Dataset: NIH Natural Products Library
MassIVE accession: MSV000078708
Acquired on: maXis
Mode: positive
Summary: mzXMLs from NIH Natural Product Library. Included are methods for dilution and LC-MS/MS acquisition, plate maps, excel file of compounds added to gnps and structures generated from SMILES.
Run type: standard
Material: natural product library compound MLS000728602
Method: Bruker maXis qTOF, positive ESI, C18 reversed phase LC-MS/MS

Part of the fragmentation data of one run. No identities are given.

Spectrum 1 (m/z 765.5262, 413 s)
765.533:100 537.418:56 121.010:19 249.152:17 423.514:17 701.373:17 430.110:16 206.075:16 486.294:15 537.375:15 385.188:14 539.398:14 541.152:14 311.932:13

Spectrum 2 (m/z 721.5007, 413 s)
721.509:100 135.004:14 243.945:12 432.048:11 391.901:11 385.180:11 686.974:10 688.791:10 346.783:10 601.437:10 707.749:9 243.113:9 273.182:9 655.602:9

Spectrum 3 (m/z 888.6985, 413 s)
374.305:100 375.312:46 372.159:31 537.396:28 538.383:21 377.276:21 269.827:20 376.312:18 373.180:16 340.235:16 371.166:15 259.159:15 262.847:15 221.019:14

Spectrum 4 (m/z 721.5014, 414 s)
721.500:100 329.907:12 226.957:11 141.065:11 331.884:11 202.128:10 371.178:10 538.393:10 281.872:10 420.048:9 566.168:9 429.879:8 537.390:8 592.325:8

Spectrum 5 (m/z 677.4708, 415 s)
537.390:100 383.768:69 235.799:62 450.797:62 184.879:56 202.975:55 538.410:54 655.124:52 181.032:51 245.958:50 369.236:50 121.071:46 675.643:45 403.882:44

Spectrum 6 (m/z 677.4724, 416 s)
677.480:100 675.375:12 318.963:10 371.179:9 205.053:9 115.058:8 390.838:8 177.085:8 179.938:8 288.855:8 134.074:8 539.416:7 537.383:7 398.215:7

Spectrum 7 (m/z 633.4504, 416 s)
633.459:100 226.948:10 107.965:8 564.871:7 608.109:6 231.001:6 419.910:6 304.101:5 534.446:5 231.864:5 357.137:5 490.173:5 158.967:5 234.996:5

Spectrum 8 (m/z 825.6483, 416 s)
311.258:100 537.392:53 260.863:47 247.816:44 312.256:41 414.997:37 554.409:37 538.396:35 654.131:35 190.839:34 207.928:33 369.202:33 322.874:32 724.280:32

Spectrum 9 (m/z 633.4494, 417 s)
633.453:100 226.958:8 385.188:6 484.151:6 536.076:6 513.413:6 122.096:5 572.784:5 621.080:5 240.964:5 413.033:5 493.921:5 619.945:5 535.712:5

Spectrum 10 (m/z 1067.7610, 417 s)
553.370:100 555.368:69 226.956:27 551.414:27 537.401:26 282.889:21 327.119:19 539.398:19 552.452:18 554.375:18 778.673:18 262.857:17 476.869:17 386.991:16

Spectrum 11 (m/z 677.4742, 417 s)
677.478:100 537.399:44 280.887:37 382.338:35 223.188:35 450.489:34 145.100:33 663.049:32 403.143:28 529.387:28 675.395:27 146.977:27 166.018:27 454.180:27

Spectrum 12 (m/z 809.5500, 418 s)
537.389:100 809.543:79 158.970:40 712.661:39 541.814:34 538.399:30 226.954:29 290.926:29 156.005:28 264.107:28 261.996:27 324.830:27 456.920:27 793.522:27

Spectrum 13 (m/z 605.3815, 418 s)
537.398:100 538.382:36 129.983:34 204.108:31 498.355:31 489.182:30 317.869:30 539.403:30 603.392:30 306.173:29 537.441:28 184.887:27 204.134:25 381.296:24

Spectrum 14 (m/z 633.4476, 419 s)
633.454:100 340.067:19 262.257:18 371.304:16 474.933:16 159.920:15 379.390:14 631.630:14 310.296:13 463.148:13 375.207:13 131.072:12 487.322:12 231.010:11

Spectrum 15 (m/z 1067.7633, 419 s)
553.374:100 554.365:31 555.375:25 555.000:23 408.306:22 313.183:18 551.442:18 555.268:17 421.988:15 504.536:15 553.514:15 254.890:15 310.002:15 379.456:15

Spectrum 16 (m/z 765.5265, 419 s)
538.389:100 537.390:45 614.377:44 262.044:43 720.493:43 256.258:38 250.161:36 249.152:35 226.947:34 427.254:34 434.264:32 508.824:31 657.617:31 249.111:29

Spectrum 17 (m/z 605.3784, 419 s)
537.389:100 186.993:44 473.260:44 247.014:39 538.389:36 290.122:33 602.678:33 421.248:31 538.498:31 539.384:31 538.425:30 270.891:29 546.289:28 473.221:27

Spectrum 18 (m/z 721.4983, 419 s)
182.943:100 719.484:100 537.413:91 207.062:81 270.973:67 372.989:67 680.967:67 185.889:65 719.702:65 155.069:64 193.003:64 719.564:61 503.669:54 540.416:54

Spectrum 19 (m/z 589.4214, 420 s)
589.429:100 385.177:9 554.344:9 270.989:8 350.202:8 393.205:8 347.885:7 296.164:7 373.155:7 226.947:6 290.984:6 346.787:6 395.198:6 320.803:5

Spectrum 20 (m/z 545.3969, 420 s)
545.404:100 243.092:9 280.918:9 174.914:9 349.174:8 194.009:8 220.972:8 332.124:8 536.666:8 442.155:8 144.091:8 333.289:8 120.094:8 372.325:8

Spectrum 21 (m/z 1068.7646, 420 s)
553.369:100 554.373:54 537.397:29 555.269:27 553.196:20 555.361:20 556.299:19 439.180:17 422.798:16 204.840:16 316.873:16 339.168:15 641.185:15 252.876:14

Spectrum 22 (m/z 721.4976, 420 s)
721.508:100 311.089:18 476.774:18 466.891:17 658.123:17 227.091:17 329.720:17 211.137:17 665.891:16 538.401:16 663.290:15 647.282:15 149.044:14 383.437:14

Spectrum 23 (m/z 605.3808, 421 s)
537.394:100 538.413:39 371.205:28 536.555:28 291.113:25 273.101:24 277.181:24 243.943:23 541.236:23 292.115:23 226.947:21 304.063:21 347.213:21 603.412:21

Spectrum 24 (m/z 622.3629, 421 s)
537.404:100 579.346:99 242.962:71 240.966:67 538.396:57 487.371:50 525.343:50 446.296:50 227.953:44 241.212:44 596.382:44 425.844:41 217.105:40 578.328:40

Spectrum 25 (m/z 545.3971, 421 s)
545.401:100 162.939:19 543.435:15 218.003:14 542.639:13 482.951:12 499.773:12 220.996:11 291.117:11 455.326:11 166.929:11 213.780:11 153.090:10 221.745:10

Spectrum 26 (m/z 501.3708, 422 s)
501.375:100 198.083:13 305.160:11 371.178:11 496.464:11 499.035:10 119.008:10 499.350:10 268.828:9 143.027:9 397.182:8 299.061:8 347.146:8 410.412:7

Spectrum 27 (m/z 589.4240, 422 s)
589.432:100 237.130:35 487.274:33 291.116:32 370.779:30 365.281:29 399.252:29 587.467:29 317.103:28 371.166:28 175.078:28 407.848:28 237.151:26 357.103:25

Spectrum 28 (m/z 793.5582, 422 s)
537.393:100 793.556:79 444.754:51 534.372:38 631.285:37 105.032:36 541.356:36 277.181:36 534.887:32 282.963:31 383.799:31 343.223:31 393.218:31 538.399:31

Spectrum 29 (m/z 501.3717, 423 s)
501.375:100 494.262:8 385.278:8 426.144:8 305.164:7 432.333:7 499.305:7 111.003:6 395.843:6 397.174:6 443.751:6 102.984:6 396.734:6 498.296:6

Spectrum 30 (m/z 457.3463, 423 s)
457.346:100 362.953:13 313.184:12 123.044:11 220.062:10 261.133:9 399.307:9 448.286:9 152.146:9 301.797:9 216.978:9 313.213:9 339.146:9 294.832:8

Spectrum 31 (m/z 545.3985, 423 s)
545.405:100 245.016:37 329.124:25 369.106:25 180.951:24 149.098:24 258.083:24 174.136:23 418.288:21 183.860:21 95.087:20 212.162:20 501.278:20 229.156:19

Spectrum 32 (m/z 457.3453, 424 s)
457.349:100 335.928:10 112.122:9 284.146:9 421.134:9 349.955:8 428.930:7 134.095:7 257.278:7 125.913:6 290.135:6 317.199:5 436.373:5 364.821:4

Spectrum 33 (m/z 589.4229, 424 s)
589.428:100 556.351:8 389.132:6 371.178:6 143.010:6 184.892:6 357.374:6 553.079:6 484.041:5 172.106:5 221.149:5 458.107:5 129.990:5 488.346:5

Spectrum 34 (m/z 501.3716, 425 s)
501.374:100 151.078:46 437.222:45 370.101:36 464.335:34 282.290:33 364.258:33 330.714:27 112.054:26 432.304:26 194.980:25 340.919:25 456.354:25 346.924:24

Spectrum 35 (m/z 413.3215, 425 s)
413.328:100 350.112:28 171.908:22 297.250:21 248.734:19 370.124:19 119.024:17 217.110:17 247.045:17 394.359:17 411.295:7

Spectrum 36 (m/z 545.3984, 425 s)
545.402:100 462.206:20 524.535:20 218.994:19 125.099:18 152.041:18 493.161:18 277.048:16 155.025:16 397.194:15 252.136:15 333.114:14 104.910:14 202.970:14

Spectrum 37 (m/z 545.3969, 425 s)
545.399:100 180.951:11 220.981:9 162.935:9 148.971:6 132.986:6 162.135:6 205.082:6 329.128:6 259.008:6 535.841:6 277.147:5 163.934:5 187.044:5

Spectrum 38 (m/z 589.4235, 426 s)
589.429:100 587.422:10 342.258:8 153.085:8 162.937:8 184.890:8 524.357:7 329.300:7 587.374:7 193.125:6 283.267:6 584.311:6 320.864:6 564.327:6

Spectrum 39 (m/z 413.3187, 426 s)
413.323:100 190.979:20 107.936:19 135.120:19 173.071:19 256.032:18 138.135:17 345.224:17 336.242:16 371.170:16 123.119:15 217.107:15 235.090:14 274.998:11

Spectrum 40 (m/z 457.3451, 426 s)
457.351:100 326.795:48 159.113:43 161.105:43 259.313:42 261.130:39 373.155:38 266.038:36 251.025:35 299.178:33 142.055:32 214.054:31 313.220:29 404.266:29

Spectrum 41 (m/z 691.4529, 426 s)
691.455:100 680.904:37 538.394:31 537.391:30 627.350:28 364.893:27 184.895:27 357.144:27 542.347:27 184.089:25 510.185:25 180.120:24 444.800:24 173.027:23

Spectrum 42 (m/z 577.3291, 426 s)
240.965:100 577.334:37 575.409:30 241.960:29 575.216:29 98.125:26 254.985:24 222.949:24 219.062:23 297.103:23 115.924:22 266.142:22 409.127:22 409.191:21

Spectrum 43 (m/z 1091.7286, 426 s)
579.335:100 577.342:95 578.337:29 411.149:24 410.150:23 158.965:19 240.960:19 576.347:17 229.819:16 580.337:16 409.155:16 371.162:15 581.325:15 476.847:15

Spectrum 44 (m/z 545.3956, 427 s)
220.975:100 119.088:99 231.002:85 234.967:80 530.795:79 224.164:74 182.942:70 312.302:68 240.958:64 168.946:63 283.268:63 415.347:63 183.944:62 192.937:62

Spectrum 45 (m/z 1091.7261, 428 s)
579.336:100 578.337:87 577.335:78 240.956:39 409.145:36 411.144:35 580.383:34 580.333:33 283.254:27 371.151:27 323.082:25 325.142:25 242.962:24 487.419:24

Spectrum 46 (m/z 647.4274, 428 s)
647.429:100 603.395:31 537.388:21 645.484:20 432.243:18 131.159:17 387.246:17 538.401:17 291.116:16 294.201:16 623.504:16 643.783:16 493.206:15 162.998:14

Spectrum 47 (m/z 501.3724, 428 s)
501.377:100 382.199:6 405.212:6 109.062:6 135.009:5 434.240:5 191.098:5 363.720:5 499.533:5 153.091:5 482.217:5 477.109:4 328.893:4 103.067:4

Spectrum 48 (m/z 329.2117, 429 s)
180.950:100 224.985:90 101.870:69 182.945:69 245.025:62 211.028:56 164.932:52 134.940:50 136.938:50 232.999:50 218.986:49 128.043:46 144.933:46 187.227:46

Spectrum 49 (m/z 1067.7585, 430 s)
553.372:100 553.251:50 554.369:33 555.367:26 313.185:19 554.261:19 539.408:18 537.371:17 548.082:16 551.398:16 538.397:13 577.347:12 456.855:12 265.958:11

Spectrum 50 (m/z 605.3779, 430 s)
603.412:100 537.393:61 538.402:47 369.237:25 269.746:23 540.375:21 539.405:19 523.278:18 209.121:17 238.112:17 184.892:17 540.407:15 434.115:15 213.007:14

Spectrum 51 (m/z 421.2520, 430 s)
153.050:100 172.135:53 171.069:51 151.943:47 293.045:45 147.119:44 185.136:42 310.016:41 125.063:40 156.954:40 419.262:40 249.111:37 339.223:35 193.056:33

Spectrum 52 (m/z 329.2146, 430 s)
162.939:100 236.962:43 259.134:37 180.955:33 160.959:30 232.995:28 167.035:28 160.933:26 182.939:26 301.172:26 132.943:25 277.864:23 262.048:22 218.987:22

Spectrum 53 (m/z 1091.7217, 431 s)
577.339:100 579.332:44 578.342:28 411.140:24 580.323:21 409.146:20 240.959:10 537.538:9 579.683:8 537.412:7 580.973:7 306.051:7 438.193:7 1012.879:7

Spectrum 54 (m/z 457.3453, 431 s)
457.347:100 240.220:26 211.777:22 322.863:20 140.950:17 421.081:17 167.029:15 383.893:15 356.066:15 143.160:14 283.261:14 436.482:12 212.203:6

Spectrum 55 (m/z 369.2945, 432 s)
369.299:100 150.140:49 210.094:47 188.979:46 217.019:33 269.275:31 154.985:24 306.041:23 324.328:23 137.089:18 158.075:18 146.085:15 164.991:11 109.097:10

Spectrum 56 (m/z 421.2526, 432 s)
153.053:100 125.060:91 135.041:89 421.254:54 136.040:42 227.130:42 321.235:39 361.173:39 293.045:39 171.066:37 309.168:36 171.108:35 97.031:34 124.925:33

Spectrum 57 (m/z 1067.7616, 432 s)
553.371:100 554.374:33 538.404:21 555.361:20 537.398:15 554.256:13 553.269:11 118.072:10 371.168:10 412.790:9 559.505:9 1064.627:9 551.412:8 439.852:8

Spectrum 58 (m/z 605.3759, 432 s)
537.401:100 603.411:35 538.399:31 539.401:28 526.296:23 498.532:20 133.085:19 182.903:19 503.303:19 178.944:17 401.235:17 332.820:15 394.162:15 341.022:15

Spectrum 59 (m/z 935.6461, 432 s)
421.257:100 422.262:29 537.400:28 171.067:24 538.376:18 538.383:17 373.667:17 553.257:14 94.986:14 252.885:14 422.107:14 226.956:14 309.122:13 317.975:13

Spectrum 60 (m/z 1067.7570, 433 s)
553.368:100 554.370:65 555.374:35 553.265:21 450.159:18 359.876:14 553.079:14 442.909:13 679.752:13 556.604:13 557.361:13 878.478:13 425.799:12 549.359:12

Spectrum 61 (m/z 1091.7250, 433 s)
577.335:100 579.335:56 409.144:36 578.345:35 240.964:32 411.148:25 580.336:19 242.954:14 410.150:10 538.387:10 309.995:9 161.892:8 306.887:7 435.891:7

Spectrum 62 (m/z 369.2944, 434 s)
272.216:100 324.320:95 165.162:87 306.069:84 123.114:75 369.298:67 285.106:64 354.329:62 268.260:60 285.157:56 304.000:49 141.070:45 149.042:45 186.982:38

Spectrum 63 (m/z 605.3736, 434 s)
538.399:100 537.396:90 539.389:57 603.417:47 403.163:36 180.002:30 354.034:30 362.116:29 139.131:28 145.005:27 207.048:26 282.287:26 378.976:26 518.341:25

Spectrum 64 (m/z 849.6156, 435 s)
537.395:100 538.404:32 539.397:8 335.212:8 369.197:7 540.400:5 819.921:5 161.029:4 295.886:4 254.865:4 413.260:4 536.085:4 537.300:4 346.858:4

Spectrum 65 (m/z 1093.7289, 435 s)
577.333:100 579.335:35 578.338:29 240.965:20 242.955:16 580.339:15 409.150:14 241.966:14 537.406:11 411.143:10 410.153:10 294.953:7 539.427:7 413.166:7

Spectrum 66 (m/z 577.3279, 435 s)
240.962:100 575.412:40 242.958:34 222.947:26 393.222:25 289.140:24 248.120:21 411.151:21 574.376:21 131.088:19 409.138:19 475.245:18 511.202:18 186.944:17

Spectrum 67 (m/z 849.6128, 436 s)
537.397:100 538.398:52 539.401:31 143.017:25 338.334:22 409.751:14 599.877:14 204.905:13 650.679:13 337.123:12 536.518:12 678.321:12 115.083:11 508.021:11

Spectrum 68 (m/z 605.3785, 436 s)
537.394:100 538.406:93 603.409:61 603.465:45 223.146:29 157.083:28 405.720:28 217.137:27 602.463:26 539.388:25 579.055:25 165.088:24 200.161:22 335.210:21

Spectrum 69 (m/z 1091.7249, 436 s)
577.332:100 579.336:81 578.337:56 409.147:36 240.962:35 411.144:30 580.341:29 242.960:20 239.924:12 284.304:11 378.918:10 349.200:9 323.891:8 381.288:8

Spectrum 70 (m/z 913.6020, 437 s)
399.209:100 401.208:34 400.213:26 538.415:16 537.374:15 537.413:14 205.792:11 358.338:11 527.251:10 540.398:10 402.216:9 222.843:9 325.983:9 537.446:9

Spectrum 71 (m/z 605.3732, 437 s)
537.398:100 539.395:71 538.396:59 200.869:40 603.425:29 310.317:26 587.395:24 191.023:22 363.188:22 537.496:22 538.120:21 431.254:20 576.463:20 603.364:20

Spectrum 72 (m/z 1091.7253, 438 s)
577.331:100 579.337:39 411.148:26 580.325:22 240.961:19 409.152:16 410.150:13 578.346:13 581.341:11 537.388:9 579.264:9 502.696:8 271.986:8 386.831:8

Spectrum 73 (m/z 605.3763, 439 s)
537.393:100 603.423:24 369.210:18 178.138:16 249.023:16 538.396:16 539.393:15 370.209:14 519.343:14 588.915:14 180.948:14 214.179:14 287.349:13 536.256:13

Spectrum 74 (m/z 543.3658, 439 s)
540.390:100 329.105:68 235.961:56 236.949:48 316.200:46 166.087:45 231.001:43 540.405:43 132.998:42 331.121:42 401.160:42 512.156:42 232.950:40 216.990:39

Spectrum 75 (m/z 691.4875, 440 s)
537.401:100 306.668:84 411.655:62 173.082:58 538.400:58 256.214:57 396.069:57 143.087:56 585.458:52 195.044:51 621.373:49 539.390:48 235.124:47 100.934:46

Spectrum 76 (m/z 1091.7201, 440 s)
577.338:100 579.329:53 578.340:33 411.145:30 240.961:30 580.343:14 409.144:12 242.953:10 410.157:8 222.947:8 220.937:8 304.914:7 412.181:7 203.895:7

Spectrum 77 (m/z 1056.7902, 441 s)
538.400:100 537.397:95 539.398:60 540.399:15 541.397:3

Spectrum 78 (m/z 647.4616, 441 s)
647.470:100 538.384:21 163.077:10 552.340:10 291.116:9 441.288:9 561.405:9 565.089:8 135.000:8 218.994:8 373.190:8 578.969:8 260.818:7 98.899:7

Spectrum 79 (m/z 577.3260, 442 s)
240.963:100 575.395:32 186.944:25 171.830:24 537.266:24 240.903:23 135.113:23 423.195:21 242.971:21 188.949:19 411.156:19 222.950:19 441.331:19 575.493:18

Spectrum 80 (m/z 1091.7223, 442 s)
577.334:100 579.332:41 409.146:34 240.964:34 411.144:27 578.335:26 242.954:22 580.326:16 425.225:10 241.970:9 538.403:9 241.824:9 410.151:9 270.819:9

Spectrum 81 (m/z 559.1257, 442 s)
347.195:100 185.843:96 284.811:94 501.229:86 419.005:78 190.968:76 490.138:72 385.220:70 557.324:70 557.431:70 155.107:64 557.380:64 173.074:62 439.352:60

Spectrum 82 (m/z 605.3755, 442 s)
603.445:100 538.392:30 537.398:26 603.310:15 430.216:13 200.150:11 380.248:11 174.128:11 228.160:11 292.197:10 400.733:10 274.147:10 602.485:10 150.130:10

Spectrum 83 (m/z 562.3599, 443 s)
559.422:100 560.425:99 157.071:41 408.419:39 283.284:37 517.354:33 458.696:30 523.984:30 210.256:29 519.452:28 526.329:27 538.484:26 559.271:25 219.027:24

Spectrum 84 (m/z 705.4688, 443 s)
537.393:100 511.319:70 672.441:70 703.542:70 587.569:66 379.139:63 539.390:63 538.367:58 419.286:56 540.389:53 520.246:52 206.144:50 617.401:50 689.767:44

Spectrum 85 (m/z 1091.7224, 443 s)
577.331:100 579.335:45 409.149:39 578.338:32 411.149:21 242.955:14 577.443:14 580.347:14 158.968:13 410.156:11 517.263:11 580.390:11 222.178:10 578.926:9

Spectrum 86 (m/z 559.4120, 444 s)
385.232:100 481.707:93 201.120:85 254.731:82 551.093:78 298.123:76 527.316:76 344.017:71 474.010:71 205.102:67 557.912:64 475.255:60 556.357:58 519.421:55

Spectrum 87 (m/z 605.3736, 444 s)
537.395:100 603.447:64 539.392:45 292.159:42 538.397:40 274.138:32 293.161:31 603.346:30 517.354:24 430.218:22 343.349:21 237.078:20 200.156:19 106.044:18

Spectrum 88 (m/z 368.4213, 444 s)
368.426:100 366.153:22 203.058:22 146.057:21 220.984:21 352.324:20 285.016:19 95.085:19 283.288:19 198.080:18 184.887:16 282.291:16 302.002:15 308.281:14

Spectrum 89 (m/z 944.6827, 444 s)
430.297:100 537.393:68 318.157:31 431.283:29 213.051:25 538.402:22 326.835:20 280.698:19 882.709:19 108.077:19 202.143:19 287.174:17 184.890:16 226.956:16

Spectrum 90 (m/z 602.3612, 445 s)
537.394:100 538.395:50 491.259:40 602.362:36 134.077:27 251.139:27 539.409:25 519.371:24 256.124:24 246.143:23 405.128:23 292.163:22 542.349:22 598.913:20

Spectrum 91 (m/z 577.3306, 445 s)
240.955:100 301.214:72 168.942:63 186.952:53 270.728:40 409.155:40 540.857:40 539.252:38 575.470:38 129.985:37 231.019:36 152.926:35 287.174:35 242.949:34
